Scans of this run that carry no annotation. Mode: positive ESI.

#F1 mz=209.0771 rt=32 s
strong (>30%): 158.0662 176.0768 186.0611
medium (5-30%): 140.0556 162.9938 168.0502 204.0717

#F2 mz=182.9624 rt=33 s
strong (>30%): 134.9989 153.0094 162.9937
medium (5-30%): 98.9781 116.9885 144.9832 172.9781

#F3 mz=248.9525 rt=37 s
strong (>30%): 80.9484 96.9222 128.0194 202.9205 220.9312 225.9363
medium (5-30%): 82.9455 86.9935 100.0247 105.0036 110.0091 130.0166 146.0302 148.0272 219.9189 238.9420 243.9475
weak (<5%): 68.9828 129.0208 201.9239 219.8945

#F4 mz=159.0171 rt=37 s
strong (>30%): 117.9907 136.0011
medium (5-30%): 58.9540 99.9803 154.0116
weak (<5%): 159.0172

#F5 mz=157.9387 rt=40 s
strong (>30%): 64.0165
medium (5-30%): 84.9603
weak (<5%): 58.0658

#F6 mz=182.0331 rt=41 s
strong (>30%): 117.9907 136.0011
medium (5-30%): 58.9540 99.9803 159.0169
weak (<5%): 141.0064

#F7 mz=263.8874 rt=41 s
strong (>30%): 64.0164
medium (5-30%): 56.0506 80.9482 82.9450 84.9599 233.1161 256.9341

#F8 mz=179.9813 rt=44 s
strong (>30%): 82.0143 100.0247 118.0351 179.9812
weak (<5%): 174.9756

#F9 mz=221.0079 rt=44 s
strong (>30%): 100.0248 179.9810 197.9917
medium (5-30%): 80.9483 82.0143 91.0578 118.0352 216.0025
weak (<5%): 136.0457

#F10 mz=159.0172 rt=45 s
strong (>30%): 117.9906 136.0010
medium (5-30%): 58.9540 99.9802 154.0116 159.0166

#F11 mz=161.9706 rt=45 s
strong (>30%): 100.0247 118.0351
medium (5-30%): 82.0143 102.9032 120.9885 137.9982 138.9989
weak (<5%): 73.0289 116.0708 120.8780

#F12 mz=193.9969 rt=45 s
strong (>30%): 82.0143 100.0247 118.0351 179.9810
medium (5-30%): 72.9376 91.0243 113.9641 131.9738 188.9914
weak (<5%): 170.9804

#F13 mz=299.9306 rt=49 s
strong (>30%): 60.0563 64.0165 70.0658 78.9697 85.0288 112.0757 124.0759 158.0377 214.9549 223.9601 237.9717 240.1258 244.1827 282.1086 282.1399 282.1702 290.9980

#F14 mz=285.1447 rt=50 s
strong (>30%): 164.9205 285.1463
weak (<5%): 173.0291

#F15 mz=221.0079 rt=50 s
strong (>30%): 100.0247 179.9812 197.9916
medium (5-30%): 73.0471 82.0142 91.0580 118.0352
weak (<5%): 216.0018

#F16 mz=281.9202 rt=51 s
strong (>30%): 64.0164
medium (5-30%): 74.0969 219.9766 264.1302 264.1599 276.9004
weak (<5%): 89.0417 129.1100 136.0615 152.0714 200.9306

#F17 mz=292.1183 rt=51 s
strong (>30%): 190.9887
medium (5-30%): 172.9778 214.0049 242.9504 260.9595 265.9662 270.9453

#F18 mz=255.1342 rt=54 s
strong (>30%): 208.9548 255.1360
medium (5-30%): 219.9929 231.9706 237.0862 237.1225 249.8753
weak (<5%): 180.9603 190.9446 195.1136 208.9319 213.9005 231.8651

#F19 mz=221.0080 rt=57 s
strong (>30%): 100.0247 179.9811 197.9918
medium (5-30%): 73.0475 82.0144 91.0581 118.0351 203.0810 203.1177 216.0011
weak (<5%): 175.0872 221.0074

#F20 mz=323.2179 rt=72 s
strong (>30%): 74.0971 305.1128
medium (5-30%): 57.0707 89.9208 126.0547 183.9187 189.0904 207.2460 218.1012 232.0966 234.1124 244.0949 259.1021 261.1217 263.0995 277.0788 277.1172 278.0995 279.1337 287.1012 291.0983 305.0764 305.1487

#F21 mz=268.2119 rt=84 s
strong (>30%): 74.0971 208.1328 220.8836
medium (5-30%): 59.0498 110.0602 152.0703 162.0910 178.0858 190.0847 194.0816 217.8709 222.0752 222.1118 222.1501 223.1083 232.0973 232.1335 236.0904 242.9093 250.0697 250.1070 250.1440

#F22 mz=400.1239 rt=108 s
strong (>30%): 74.0970
medium (5-30%): 57.0706 57.8908 86.9202 218.0811 264.0895 264.1217 318.1006
weak (<5%): 100.9023

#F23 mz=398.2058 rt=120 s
strong (>30%): 74.0970 285.1663 303.1323
medium (5-30%): 57.0707 190.0480 208.0588 267.1555 285.1225 352.1039 380.1408
weak (<5%): 303.0928 326.1481 363.1109

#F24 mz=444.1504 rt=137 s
strong (>30%): 74.0970
medium (5-30%): 57.0705 218.8266 409.1108
weak (<5%): 136.0762 296.0782 377.0847

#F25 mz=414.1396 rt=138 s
strong (>30%): 74.0971
medium (5-30%): 57.0705 219.2123
weak (<5%): 303.3457

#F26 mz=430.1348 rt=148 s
strong (>30%): 74.0970
medium (5-30%): 57.0705
weak (<5%): 412.1579

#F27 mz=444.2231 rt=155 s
strong (>30%): 74.0971
medium (5-30%): 57.0706 114.0916 227.1754 354.2380 371.2649
weak (<5%): 244.2008

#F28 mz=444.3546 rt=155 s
strong (>30%): 74.0971
medium (5-30%): 57.0706 219.2333 227.1758
weak (<5%): 114.0915 229.0858

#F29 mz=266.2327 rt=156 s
strong (>30%): 74.0971 234.1126
medium (5-30%): 57.0705 192.1015 206.0814 206.1174 216.1012 220.0967 248.0912 248.1256
weak (<5%): 160.0751 162.0896 174.0904 202.0860

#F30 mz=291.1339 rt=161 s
strong (>30%): 291.1325
medium (5-30%): 93.0701 131.0853 143.0854 145.0647 145.1010 157.1011 159.0803 159.1160 171.0794 171.1167 173.0958 175.0748 185.0959 189.0908 199.0749 199.1119 203.0695 217.0865 219.2709 227.1074 231.1076 245.0831 245.1230 246.1115 273.1205 273.1584 274.1070

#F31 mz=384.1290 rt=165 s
strong (>30%): 74.0971
medium (5-30%): 57.0706 218.0460 259.0948 305.1000 351.1087
weak (<5%): 322.1269

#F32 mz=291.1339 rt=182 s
strong (>30%): 291.1324
medium (5-30%): 105.0701 121.0648 131.0857 136.0749 143.0855 145.1009 157.1008 159.0797 159.1173 161.0959 171.0804 173.0962 175.0744 175.1113 185.0959 189.0910 199.1114 202.1227 203.1066 217.0976 227.1068 228.1014 231.1015 245.1290 246.1123 273.1191 274.1064

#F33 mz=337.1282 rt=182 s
strong (>30%): 74.0970 110.0603 131.0857 138.0916 145.1012 157.1011 159.0802 159.1165 161.0959 173.0959 175.0747 177.0905 185.0957 189.0903 190.1221 199.1117 201.0899 203.1062 213.0910 217.0862 218.1931 227.1062 231.1001 245.1169 273.1134 291.1281 301.1524 319.1248

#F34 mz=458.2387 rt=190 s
strong (>30%): 74.0971
medium (5-30%): 57.0707 218.9749

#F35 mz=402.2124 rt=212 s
strong (>30%): 74.0971
medium (5-30%): 57.0704
weak (<5%): 321.1327 349.1299

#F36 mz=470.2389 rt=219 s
strong (>30%): 74.0971
medium (5-30%): 57.0706
weak (<5%): 114.0916

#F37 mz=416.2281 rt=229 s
strong (>30%): 74.0971
medium (5-30%): 57.0706

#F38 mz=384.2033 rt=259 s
strong (>30%): 74.0971
medium (5-30%): 57.0705 217.2605 303.1224 321.1340 349.1279 384.2071
weak (<5%): 72.0814

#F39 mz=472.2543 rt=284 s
strong (>30%): 74.0970 472.2570
medium (5-30%): 57.0706

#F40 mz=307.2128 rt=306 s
strong (>30%): 307.2126
medium (5-30%): 58.0658 95.0857 105.0701 119.0858 127.0994 131.0855 133.1014 145.1009 147.1168 154.1102 157.1012 159.0804 159.1171 161.0962 171.1171 173.0964 173.1325 187.1116 201.0915 201.1278 215.1067 215.1433 219.2690 229.1229 243.1375 261.1492 289.1436

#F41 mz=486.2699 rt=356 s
strong (>30%): 74.0970
medium (5-30%): 57.0705

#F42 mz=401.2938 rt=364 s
strong (>30%): 74.0970
medium (5-30%): 57.0705 183.1622
weak (<5%): 105.0703 157.1013 159.1162 253.1198 383.1455

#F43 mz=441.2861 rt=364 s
strong (>30%): 74.0971 181.0649 266.1176
medium (5-30%): 57.0705 58.0659 75.1003 238.1223
weak (<5%): 303.3231

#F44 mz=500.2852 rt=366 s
strong (>30%): 74.0970
medium (5-30%): 57.0706 217.0331 217.0596
weak (<5%): 303.3322

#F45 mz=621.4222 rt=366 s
strong (>30%): 74.0970 183.1624
medium (5-30%): 147.1853 185.1599
weak (<5%): 303.3275

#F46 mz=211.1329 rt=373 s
strong (>30%): 123.0806 153.0911 211.1310
medium (5-30%): 69.0703 71.0497 95.0860 109.1015 111.0442 123.1167 125.0961 151.0749 151.1117 155.0857 165.1277 169.1016 183.1166 193.1219 196.0894 196.1250
weak (<5%): 81.0705 105.0703 107.0859 109.0653 127.0759 168.0941

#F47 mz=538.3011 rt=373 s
strong (>30%): 74.0970
medium (5-30%): 57.0707 219.2041

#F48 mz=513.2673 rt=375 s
strong (>30%): 74.0970 513.2716
medium (5-30%): 57.0705 75.1004 109.0657 222.8737
weak (<5%): 65.9155 179.1728

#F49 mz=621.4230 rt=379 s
strong (>30%): 74.0971 183.1626
medium (5-30%): 147.1853 185.1588
weak (<5%): 152.1436

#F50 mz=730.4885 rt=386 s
strong (>30%): 74.0970 183.1621
medium (5-30%): 147.1855 185.1596 219.8808

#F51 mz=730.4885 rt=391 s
strong (>30%): 74.0970 183.1622
medium (5-30%): 147.1855 185.1593 217.0584
weak (<5%): 303.3183

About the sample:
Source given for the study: environmental samples
MS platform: Q Exactive
Method: LC-MS/MS positive mode, Q Exactive
Material: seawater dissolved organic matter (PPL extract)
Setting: shipboard incubation experiment
Dataset: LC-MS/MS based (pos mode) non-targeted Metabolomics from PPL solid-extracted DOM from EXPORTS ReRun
